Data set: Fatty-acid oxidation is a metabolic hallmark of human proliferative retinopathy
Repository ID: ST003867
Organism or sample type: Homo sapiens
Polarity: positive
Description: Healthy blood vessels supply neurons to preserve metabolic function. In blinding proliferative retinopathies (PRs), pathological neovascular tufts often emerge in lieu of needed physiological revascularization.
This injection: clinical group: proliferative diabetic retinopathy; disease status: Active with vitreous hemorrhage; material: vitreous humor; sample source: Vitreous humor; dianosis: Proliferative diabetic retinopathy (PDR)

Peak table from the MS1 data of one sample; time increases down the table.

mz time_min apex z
363.900 7.70 1.8e5 -
252.045 7.70 1.3e5 -
444.794 7.70 1.2e5 -
233.079 7.70 1.2e5 -
277.105 7.70 1.1e5 -
255.063 7.70 9.7e4 -
120.065 7.71 1.4e6 1
74.060 7.71 7.3e5 -
542.731 7.71 4.4e5 1
460.768 7.71 1.8e5 -
279.939 7.71 1.8e5 -
294.843 7.71 1.5e5 -
321.131 7.71 1.4e5 1
210.882 7.71 1.1e5 -
126.921 7.71 9.6e4 -
179.982 7.72 4.5e5 1
102.055 7.72 3.7e5 -
180.003 7.72 3.2e5 1
104.071 7.72 3.1e5 -
265.923 7.72 2.7e5 -
349.884 7.72 2.7e5 -
347.926 7.72 1.4e5 -
162.112 7.72 1.1e5 -
165.988 7.73 4.9e5 -
333.910 7.73 1.7e5 -
562.327 7.73 3.8e5 1
88.039 7.73 2.5e5 -
167.074 7.73 2.1e5 1
524.371 7.73 1.4e5 1
130.086 7.74 1.5e5 -
300.278 7.75 1.3e5 2
324.096 7.76 4.1e5 1
217.107 7.77 5.5e5 -
286.140 7.77 2.5e5 1
88.112 7.77 2.5e5 -
304.095 7.77 1.7e5 1
280.154 7.77 1.4e5 -
140.071 7.77 1.3e5 -
173.092 7.78 5.2e5 1
211.048 7.78 5.0e5 1
266.152 7.78 3.5e5 1
100.112 7.78 1.5e5 -
560.311 7.78 9.7e4 1
340.175 7.79 1.6e5 1
494.809 7.79 9.9e4 -
208.133 7.80 2.9e5 1
410.848 7.80 9.6e4 -
214.095 7.80 9.3e4 -
304.102 7.80 2.6e5 1
150.077 7.80 2.3e5 -
188.068 7.81 4.1e5 1
115.087 7.81 2.5e5 -
137.069 7.81 1.2e5 -
172.094 7.82 5.9e5 1
104.107 7.82 2.6e5 -
164.128 7.82 2.1e5 -
254.161 7.82 1.3e5 -
174.938 7.82 9.3e4 -
123.055 7.83 2.9e5 -
292.158 7.83 1.1e5 1
180.894 7.83 1.1e5 -
214.085 7.83 9.7e4 -
255.097 7.84 2.1e5 -
258.170 7.84 2.0e5 1
332.243 7.84 9.9e4 -
330.227 7.84 9.7e4 -
534.296 7.85 4.8e5 1
301.942 7.85 3.6e5 1
317.915 7.85 1.7e5 -
344.984 7.86 6.2e5 1
285.968 7.86 4.6e5 1
496.340 7.86 4.5e5 1
276.996 7.86 1.8e5 -
360.958 7.86 1.7e5 -
86.060 7.86 1.1e5 -
149.993 7.87 1.3e6 1
329.010 7.87 9.0e5 1
154.097 7.87 2.8e5 -
372.052 7.87 2.7e5 -
518.322 7.87 2.0e5 1
261.022 7.87 1.9e5 -
388.026 7.87 1.6e5 -
120.102 7.87 1.3e6 -
313.036 7.87 6.1e5 1
356.078 7.87 3.4e5 1
245.049 7.87 1.9e5 -
318.191 7.88 2.3e5 1
269.994 7.89 3.2e5 -
229.079 7.89 1.4e5 -
245.054 7.90 5.9e5 1
304.212 7.90 4.7e5 1
146.118 7.91 1.5e5 -
100.076 7.92 6.4e5 -
84.911 7.92 5.4e5 -
145.134 7.92 4.2e5 1
102.091 7.92 1.2e5 -
242.926 7.93 4.2e5 -
86.909 7.93 2.4e5 -
284.126 7.93 1.4e5 1
164.921 7.93 1.4e5 -
